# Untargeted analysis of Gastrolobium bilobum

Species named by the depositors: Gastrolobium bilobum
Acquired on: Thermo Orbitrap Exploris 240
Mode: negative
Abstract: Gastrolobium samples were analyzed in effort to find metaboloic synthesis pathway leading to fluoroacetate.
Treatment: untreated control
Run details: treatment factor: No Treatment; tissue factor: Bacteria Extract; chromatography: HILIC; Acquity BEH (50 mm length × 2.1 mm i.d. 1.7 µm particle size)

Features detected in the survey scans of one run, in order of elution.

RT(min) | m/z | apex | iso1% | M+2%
1.05 | 207.0510 | 2.1e4 | - | -
1.05 | 173.0454 | 2.0e4 | - | -
1.06 | 291.1999 | 4.7e4 | - | -
1.06 | 115.0037 | 3.0e4 | - | -
1.06 | 363.8759 | 2.1e4 | - | -
1.06 | 119.9075 | 2.1e4 | - | -
1.06 | 305.8766 | 1.8e4 | - | -
1.06 | 277.1843 | 6.6e4 | - | -
1.06 | 159.8869 | 2.8e4 | - | -
1.06 | 187.0976 | 2.5e4 | - | -
1.07 | 333.7995 | 2.0e4 | - | -
1.07 | 140.9861 | 1.9e4 | - | -
1.07 | 259.8161 | 2.9e4 | - | -
1.07 | 314.9301 | 1.7e4 | - | -
1.08 | 304.0859 | 3.0e4 | - | -
1.08 | 228.9868 | 2.9e4 | - | -
1.08 | 164.8361 | 1.9e4 | - | -
1.08 | 257.8192 | 7.7e4 | - | -
1.08 | 120.0316 | 3.5e4 | - | -
1.08 | 238.8930 | 2.5e4 | - | -
1.08 | 349.9123 | 1.8e4 | - | -
1.08 | 98.9068 | 1.7e4 | - | -
1.09 | 173.8288 | 5.2e4 | - | -
1.09 | 202.0726 | 2.5e4 | - | -
1.09 | 281.9245 | 2.5e4 | - | -
1.09 | 249.9425 | 2.1e4 | - | -
1.09 | 94.9250 | 2.0e4 | - | -
1.09 | 187.9815 | 2.0e4 | - | -
1.09 | 335.7964 | 1.9e4 | - | -
1.10 | 332.9219 | 2.9e4 | - | -
1.10 | 246.9275 | 2.6e4 | - | -
1.10 | 184.9843 | 2.6e4 | - | -
1.10 | 254.9056 | 1.8e4 | - | -
1.10 | 269.1313 | 3.5e4 | - | -
1.10 | 68.0016 | 2.5e4 | - | -
1.10 | 236.8305 | 2.3e4 | - | -
1.10 | 289.9019 | 2.3e4 | - | -
1.11 | 202.9289 | 2.8e4 | - | -
1.11 | 209.0853 | 2.6e4 | - | -
1.11 | 316.7394 | 2.5e4 | - | -
1.11 | 161.0455 | 1.5e4 | - | -
1.11 | 316.9205 | 2.7e4 | - | -
1.11 | 335.8912 | 2.4e4 | - | -
1.11 | 229.0014 | 2.3e4 | - | -
1.11 | 274.8906 | 1.9e4 | - | -
1.12 | 216.8805 | 5.8e4 | - | -
1.12 | 103.0037 | 4.3e4 | - | -
1.12 | 297.8228 | 3.1e4 | - | -
1.12 | 199.8504 | 2.7e4 | - | -
1.12 | 145.0506 | 2.4e4 | - | -
1.12 | 219.9500 | 2.2e4 | - | -
1.12 | 299.8199 | 2.2e4 | - | -
1.12 | 247.8920 | 2.6e4 | - | -
1.13 | 332.8954 | 3.2e4 | - | -
1.13 | 199.8050 | 2.6e4 | - | -
1.13 | 163.9857 | 2.6e4 | - | -
1.13 | 220.8728 | 2.2e4 | - | -
1.13 | 148.9189 | 2.2e4 | - | -
1.13 | 308.0636 | 1.8e4 | - | -
1.13 | 187.0976 | 2.1e4 | - | -
1.13 | 165.0189 | 3.6e4 | - | -
1.13 | 218.8764 | 3.6e4 | - | -
1.13 | 130.9923 | 2.3e4 | - | -
1.13 | 157.0119 | 2.2e4 | - | -
1.13 | 140.9860 | 2.0e4 | - | -
1.14 | 68.9958 | 8.7e4 | - | -
1.14 | 226.9092 | 3.2e4 | - | -
1.14 | 216.0878 | 1.9e4 | - | -
1.14 | 214.8799 | 1.2e5 | - | -
1.14 | 213.0154 | 2.3e4 | - | -
1.14 | 202.9063 | 1.8e4 | - | -
1.15 | 197.8522 | 3.5e4 | - | -
1.15 | 356.1724 | 2.4e4 | - | -
1.15 | 310.1156 | 2.1e4 | - | -
1.15 | 119.9076 | 1.5e4 | - | -
1.15 | 198.8507 | 4.3e4 | - | -
1.15 | 265.9120 | 3.6e4 | - | -
1.15 | 204.9318 | 3.1e4 | - | -
1.15 | 157.9314 | 2.4e4 | - | -
1.15 | 234.0345 | 2.2e4 | - | -
1.15 | 97.9650 | 1.9e4 | - | -
1.16 | 314.9302 | 2.8e4 | - | -
1.16 | 231.9435 | 9.6e4 | - | -
1.16 | 362.8754 | 6.1e4 | - | -
1.16 | 224.9088 | 5.0e4 | - | -
1.16 | 247.9175 | 4.0e4 | - | -
1.16 | 304.0859 | 3.8e4 | - | -
1.16 | 241.8990 | 3.6e4 | - | -
1.16 | 220.8985 | 2.0e4 | - | -
1.17 | 189.8577 | 1.1e5 | - | -
1.17 | 183.0370 | 8.7e4 | - | -
1.17 | 229.0015 | 2.6e4 | - | -
1.17 | 191.8561 | 2.2e4 | - | -
1.17 | 185.8656 | 1.9e4 | - | -
1.17 | 68.9957 | 6.1e4 | - | -
1.17 | 275.9061 | 2.6e4 | - | -
1.17 | 188.8612 | 1.8e4 | - | -
1.17 | 162.9137 | 3.3e4 | - | -
1.17 | 297.8230 | 2.3e4 | - | -
1.17 | 315.9380 | 2.1e4 | - | -
1.18 | 209.9190 | 3.5e4 | - | -
1.18 | 228.9041 | 2.0e4 | - | -
1.18 | 144.9775 | 1.8e4 | - | -
1.18 | 184.0323 | 3.9e4 | - | -
1.18 | 165.8946 | 2.3e4 | - | -
1.19 | 88.0040 | 7.3e4 | - | -
1.19 | 195.8553 | 3.4e4 | - | -
1.19 | 265.9506 | 4.0e4 | - | -
1.19 | 147.9630 | 2.5e4 | - | -
1.19 | 156.0182 | 2.1e4 | - | -
1.19 | 336.9480 | 1.9e4 | - | -
1.20 | 120.0315 | 4.4e4 | - | -
1.20 | 145.9497 | 3.8e4 | - | -
1.20 | 184.9844 | 2.7e4 | - | -
1.20 | 317.8306 | 2.6e4 | - | -
1.20 | 102.9378 | 2.4e4 | - | -
1.20 | 238.9489 | 2.0e4 | - | -
1.20 | 62.9854 | 1.9e4 | - | -
1.20 | 213.9370 | 2.3e4 | - | -
1.21 | 247.9600 | 6.7e4 | - | -
1.21 | 232.0451 | 4.2e4 | - | -
1.21 | 134.8978 | 2.8e4 | - | -
1.21 | 288.9464 | 1.6e4 | - | -
1.21 | 316.7392 | 2.6e4 | - | -
1.21 | 157.8719 | 2.0e4 | - | -
1.21 | 230.9982 | 1.9e4 | - | -
1.21 | 207.9186 | 8.5e4 | - | -
1.21 | 217.8800 | 4.9e4 | - | -
1.21 | 315.8932 | 3.7e4 | - | -
1.21 | 147.9271 | 2.3e4 | - | -
1.21 | 322.8932 | 2.0e4 | - | -
1.21 | 83.9310 | 1.8e4 | - | -
1.21 | 102.9489 | 1.8e4 | - | -
1.22 | 148.9702 | 5.6e4 | - | -
1.22 | 216.0877 | 2.7e4 | - | -
1.22 | 192.8404 | 2.5e4 | - | -
1.22 | 202.9290 | 2.5e4 | - | -
1.22 | 182.8965 | 1.9e4 | - | -
1.22 | 314.9305 | 2.5e4 | - | -
1.22 | 114.9899 | 2.0e4 | - | -
1.23 | 255.8804 | 2.5e4 | - | -
1.23 | 240.8708 | 2.5e4 | - | -
1.23 | 189.9212 | 2.3e4 | - | -
1.23 | 163.9857 | 2.3e4 | - | -
1.23 | 145.9309 | 2.3e4 | - | -
1.23 | 270.1361 | 2.0e4 | - | -
1.23 | 87.0087 | 8.6e4 | - | -
1.23 | 166.9937 | 1.9e4 | - | -
1.24 | 175.9813 | 7.2e4 | - | -
1.24 | 144.9918 | 3.4e4 | - | -
1.24 | 182.9663 | 3.3e4 | - | -
1.24 | 184.9844 | 2.5e4 | - | -
1.24 | 226.9786 | 2.2e4 | - | -
1.24 | 295.9591 | 1.3e5 | - | -
1.24 | 244.9620 | 1.1e5 | - | -
1.24 | 327.8972 | 6.8e4 | - | -
1.24 | 159.8868 | 3.3e4 | - | -
1.24 | 172.9914 | 3.3e4 | - | -
1.24 | 225.9780 | 3.2e4 | - | -
1.24 | 345.9563 | 2.3e4 | - | -
1.24 | 162.9136 | 2.2e4 | - | -
1.24 | 190.8883 | 2.1e4 | - | -
1.25 | 349.9121 | 3.8e4 | - | -
1.25 | 201.9971 | 2.3e4 | - | -
1.25 | 213.0154 | 2.2e4 | - | -
1.25 | 326.1877 | 2.0e4 | - | -
1.25 | 367.9063 | 3.7e4 | - | -
1.25 | 171.0663 | 2.8e4 | - | -
1.25 | 98.9067 | 2.7e4 | - | -
1.25 | 277.1845 | 2.0e4 | - | -
1.26 | 194.0531 | 7.4e4 | - | -
1.26 | 167.0342 | 6.7e4 | - | -
1.26 | 333.1320 | 3.4e4 | - | -
1.26 | 228.9036 | 2.9e4 | - | -
1.26 | 216.8807 | 2.8e4 | - | -
1.26 | 135.9710 | 2.3e4 | - | -
1.27 | 332.9220 | 4.8e4 | - | -
1.27 | 68.0016 | 2.8e4 | - | -
1.27 | 188.9331 | 2.5e4 | - | -
1.27 | 249.0452 | 3.9e4 | - | -
1.27 | 196.9470 | 3.8e4 | - | -
1.27 | 328.9040 | 2.6e4 | - | -
1.27 | 197.8523 | 2.1e4 | - | -
1.28 | 184.9159 | 4.4e4 | - | -
1.28 | 120.0316 | 3.5e4 | - | -
1.28 | 189.9212 | 2.5e4 | - | -
1.28 | 130.9577 | 2.2e4 | - | -
1.28 | 151.0262 | 5.3e4 | - | -
1.28 | 165.8945 | 2.4e4 | - | -
1.28 | 157.9314 | 2.2e4 | - | -
1.28 | 174.8285 | 1.8e4 | - | -
1.29 | 335.8910 | 4.5e4 | - | -
1.29 | 265.1480 | 2.9e4 | - | -
1.29 | 72.9930 | 1.7e4 | - | -
1.29 | 306.9193 | 2.5e4 | - | -
1.29 | 148.9188 | 2.4e4 | - | -
1.30 | 203.9367 | 2.2e4 | - | -
1.30 | 231.9386 | 2.2e4 | - | -
1.30 | 192.8406 | 2.7e4 | - | -
1.30 | 157.0119 | 2.0e4 | - | -
1.30 | 91.0240 | 4.3e4 | - | -
1.30 | 342.8770 | 2.9e4 | - | -
1.31 | 235.9087 | 2.7e4 | - | -
1.31 | 257.0891 | 6.9e4 | - | -
1.31 | 254.9056 | 4.3e4 | - | -
1.31 | 295.0630 | 3.6e4 | - | -
1.31 | 230.9984 | 1.9e4 | - | -
1.32 | 200.0023 | 1.1e5 | - | -
1.32 | 68.9958 | 8.8e4 | - | -
1.32 | 371.0823 | 6.2e4 | - | -
1.32 | 102.9378 | 2.8e4 | - | -
1.32 | 293.0660 | 1.1e5 | - | -
1.32 | 303.0947 | 6.1e4 | - | -
1.32 | 160.9184 | 5.4e4 | - | -
1.32 | 119.9243 | 4.0e4 | - | -
1.32 | 201.9972 | 2.1e4 | - | -
1.33 | 240.9288 | 3.1e4 | - | -
1.33 | 264.9344 | 8.9e4 | - | -
1.33 | 328.9978 | 3.4e4 | - | -
1.33 | 325.8620 | 3.1e4 | - | -
1.33 | 210.9692 | 2.9e4 | - | -
1.33 | 257.9241 | 2.5e4 | - | -
1.33 | 185.9472 | 2.0e4 | - | -
1.34 | 555.2206 | 3.8e4 | - | -
1.34 | 213.0157 | 2.6e4 | - | -
1.34 | 497.1671 | 1.2e5 | 25 | -
1.34 | 117.9287 | 1.2e5 | - | -
1.34 | 519.1495 | 5.7e4 | - | -
1.34 | 394.8907 | 3.7e4 | - | -
1.34 | 189.9212 | 3.6e4 | - | -
1.34 | 322.8932 | 3.4e4 | - | -
1.34 | 135.9710 | 2.9e4 | - | -
1.34 | 240.8709 | 2.3e4 | - | -
1.34 | 296.1005 | 2.9e4 | - | -
1.34 | 72.9931 | 2.4e4 | - | -
1.34 | 120.0315 | 2.4e4 | - | -
1.35 | 483.1520 | 2.7e4 | - | -
1.35 | 174.8285 | 2.5e4 | - | -
1.35 | 200.0232 | 2.2e4 | - | -
1.35 | 333.9385 | 3.1e4 | - | -
1.35 | 271.8961 | 2.4e4 | - | -
1.35 | 191.0200 | 2.3e4 | - | -
1.35 | 112.9993 | 2.1e4 | - | -
1.36 | 114.9341 | 5.7e4 | - | -
1.36 | 241.0722 | 5.6e4 | - | -
1.36 | 174.9262 | 3.8e4 | - | -
1.36 | 194.9116 | 3.0e4 | - | -
1.36 | 140.9860 | 2.3e4 | - | -
1.36 | 280.9084 | 3.5e4 | - | -
1.36 | 188.9331 | 2.8e4 | - | -
1.36 | 237.8710 | 1.8e4 | - | -
1.37 | 180.0527 | 4.2e4 | - | -
1.37 | 147.9272 | 1.8e4 | - | -
1.37 | 178.0370 | 4.7e4 | - | -
1.37 | 349.9119 | 2.6e4 | - | -
1.38 | 194.8557 | 3.1e4 | - | -
1.38 | 163.9858 | 2.7e4 | - | -
1.38 | 197.8522 | 1.8e4 | - | -
1.38 | 155.9795 | 5.0e4 | - | -
1.38 | 260.9163 | 4.5e4 | - | -
1.38 | 170.9443 | 3.9e4 | - | -
1.38 | 268.9015 | 3.0e4 | - | -
1.38 | 265.9505 | 2.8e4 | - | -
1.38 | 135.9209 | 2.7e4 | - | -
1.39 | 497.1674 | 1.0e5 | 30 | -
1.39 | 248.5817 | 6.6e4 | - | -
1.39 | 134.0472 | 3.1e4 | - | -
1.39 | 114.9899 | 2.2e4 | - | -
1.39 | 384.8621 | 2.8e4 | - | -
1.39 | 193.0719 | 2.4e4 | - | -
1.39 | 162.9780 | 2.3e4 | - | -
1.39 | 281.9246 | 2.1e4 | - | -
1.39 | 211.9308 | 1.8e4 | - | -
1.39 | 328.9039 | 4.5e4 | - | -
1.39 | 182.8966 | 4.1e4 | - | -
1.39 | 316.7391 | 3.9e4 | - | -
1.39 | 357.8788 | 2.8e4 | - | -
1.39 | 217.8801 | 2.7e4 | - | -
1.39 | 240.8709 | 2.6e4 | - | -
1.39 | 265.8507 | 1.7e4 | - | -
1.40 | 209.9189 | 2.8e4 | - | -
1.40 | 184.9927 | 2.5e4 | - | -
1.40 | 145.9310 | 1.8e4 | - | -
1.40 | 180.9730 | 1.2e5 | - | -
1.40 | 324.0949 | 6.1e4 | - | -
1.40 | 261.0993 | 4.0e4 | - | -
1.40 | 306.9193 | 3.9e4 | - | -
1.40 | 118.9307 | 3.7e4 | - | -
1.40 | 317.8306 | 2.7e4 | - | -
1.41 | 247.9880 | 9.8e4 | - | -
1.41 | 148.0629 | 7.0e4 | - | -
1.41 | 205.0481 | 2.9e4 | - | -
1.41 | 316.9481 | 6.3e4 | - | -
1.41 | 266.0854 | 5.5e4 | - | -
1.41 | 229.0012 | 3.2e4 | - | -
1.42 | 248.9604 | 1.3e5 | - | -
1.42 | 239.0667 | 6.0e4 | - | -
1.42 | 120.0316 | 3.6e4 | - | -
1.42 | 148.9188 | 3.0e4 | - | -
1.42 | 344.8776 | 2.8e4 | - | -
1.42 | 238.9317 | 6.3e4 | - | -
1.42 | 102.9378 | 3.0e4 | - | -
1.42 | 240.9288 | 2.6e4 | - | -
1.42 | 296.8905 | 2.4e4 | - | -
1.42 | 303.8963 | 2.1e4 | - | -
1.43 | 112.9993 | 2.8e4 | - | -
1.43 | 129.0194 | 2.5e4 | - | -
1.43 | 101.9414 | 6.2e4 | - | -
1.43 | 140.9861 | 2.8e4 | - | -
1.43 | 165.0226 | 9.9e4 | - | -
1.43 | 101.9809 | 4.0e4 | - | -
1.43 | 218.9865 | 3.7e4 | - | -
1.43 | 318.8732 | 2.7e4 | - | -
1.43 | 279.9965 | 2.6e4 | - | -
1.44 | 68.9958 | 8.4e4 | - | -
1.44 | 158.9755 | 4.7e4 | - | -
1.44 | 203.9367 | 2.5e4 | - | -
1.44 | 96.9697 | 2.4e4 | - | -
1.44 | 232.9245 | 4.5e4 | - | -
1.44 | 98.9558 | 2.7e4 | - | -
1.45 | 549.2017 | 1.1e5 | - | -
1.45 | 551.1991 | 6.6e4 | - | -
1.45 | 541.1694 | 6.1e4 | - | -
1.45 | 227.0600 | 4.0e4 | - | -
1.45 | 242.1763 | 2.8e4 | - | -
1.45 | 268.9016 | 2.2e4 | - | -
1.45 | 213.0156 | 2.1e4 | - | -
1.46 | 192.9288 | 1.1e5 | - | -
1.46 | 194.8555 | 2.6e4 | - | -
1.46 | 316.7395 | 2.5e4 | - | -
1.46 | 161.0456 | 2.4e4 | - | -
1.46 | 196.9942 | 1.9e4 | - | -
1.46 | 209.9190 | 3.5e4 | - | -
1.46 | 186.8642 | 2.7e4 | - | -
1.46 | 394.8909 | 2.5e4 | - | -
1.47 | 119.9244 | 4.4e4 | - | -
1.47 | 328.9038 | 3.2e4 | - | -
1.47 | 290.8938 | 3.1e4 | - | -
1.47 | 200.0230 | 2.6e4 | - | -
1.47 | 250.8858 | 1.8e4 | - | -
1.47 | 129.9364 | 1.3e5 | - | -
1.47 | 223.9085 | 6.7e4 | - | -
1.47 | 114.9899 | 2.2e4 | - | -
1.47 | 68.9957 | 8.2e4 | - | -
1.47 | 173.0042 | 7.4e4 | - | -
1.47 | 336.9477 | 2.6e4 | - | -
1.48 | 191.0422 | 6.7e4 | - | -
1.48 | 315.9379 | 5.7e4 | - | -
1.48 | 128.0465 | 4.9e4 | - | -
1.48 | 145.0506 | 3.4e4 | - | -
1.48 | 196.8530 | 2.8e4 | - | -
1.48 | 184.9843 | 2.8e4 | - | -
1.48 | 199.8049 | 2.8e4 | - | -
1.48 | 191.8581 | 4.7e4 | - | -
1.48 | 175.9813 | 3.6e4 | - | -
1.48 | 242.0393 | 3.1e4 | - | -
1.48 | 208.9410 | 3.0e4 | - | -
1.49 | 189.9315 | 5.3e4 | - | -
1.49 | 63.9926 | 3.6e4 | - | -
1.49 | 135.9209 | 3.0e4 | - | -
1.49 | 216.8807 | 3.0e4 | - | -
1.49 | 188.8612 | 2.7e4 | - | -
1.49 | 135.9710 | 2.7e4 | - | -
1.49 | 165.8946 | 2.5e4 | - | -
1.49 | 190.8606 | 2.1e4 | - | -
1.49 | 136.8944 | 1.9e4 | - | -
1.49 | 188.0353 | 5.6e4 | - | -
1.49 | 262.9760 | 3.6e4 | - | -
1.49 | 243.8992 | 3.5e4 | - | -
1.49 | 238.9493 | 3.4e4 | - | -
1.49 | 115.0037 | 3.0e4 | - | -
1.50 | 293.8542 | 7.2e4 | - | -
1.50 | 197.8898 | 5.6e4 | - | -
1.50 | 199.8503 | 4.7e4 | - | -
1.50 | 137.9866 | 3.3e4 | - | -
1.50 | 188.9499 | 2.7e4 | - | -
1.50 | 173.9575 | 2.3e4 | - | -
1.50 | 274.8905 | 5.8e4 | - | -
1.50 | 314.9304 | 4.5e4 | - | -
1.50 | 274.8801 | 4.3e4 | - | -
1.50 | 251.0204 | 3.8e4 | - | -
1.50 | 217.8802 | 3.4e4 | - | -
1.51 | 197.8522 | 7.4e4 | - | -
1.51 | 192.9114 | 6.6e4 | - | -
1.51 | 103.0037 | 4.1e4 | - | -
1.51 | 240.8709 | 3.7e4 | - | -
1.51 | 271.8963 | 2.5e4 | - | -
1.51 | 143.9520 | 2.5e4 | - | -
1.51 | 321.9036 | 4.1e4 | - | -
1.51 | 174.9561 | 7.3e4 | - | -
1.51 | 279.9965 | 3.9e4 | - | -
1.52 | 290.8933 | 4.2e4 | - | -
1.52 | 328.9978 | 3.3e4 | - | -
1.52 | 140.9861 | 3.2e4 | - | -
1.53 | 178.0371 | 4.6e4 | - | -
1.53 | 137.8918 | 2.8e4 | - | -
1.53 | 194.9243 | 5.2e4 | - | -
1.53 | 275.8880 | 3.3e4 | - | -
1.53 | 148.9702 | 2.9e4 | - | -
1.54 | 91.0106 | 6.8e4 | - | -
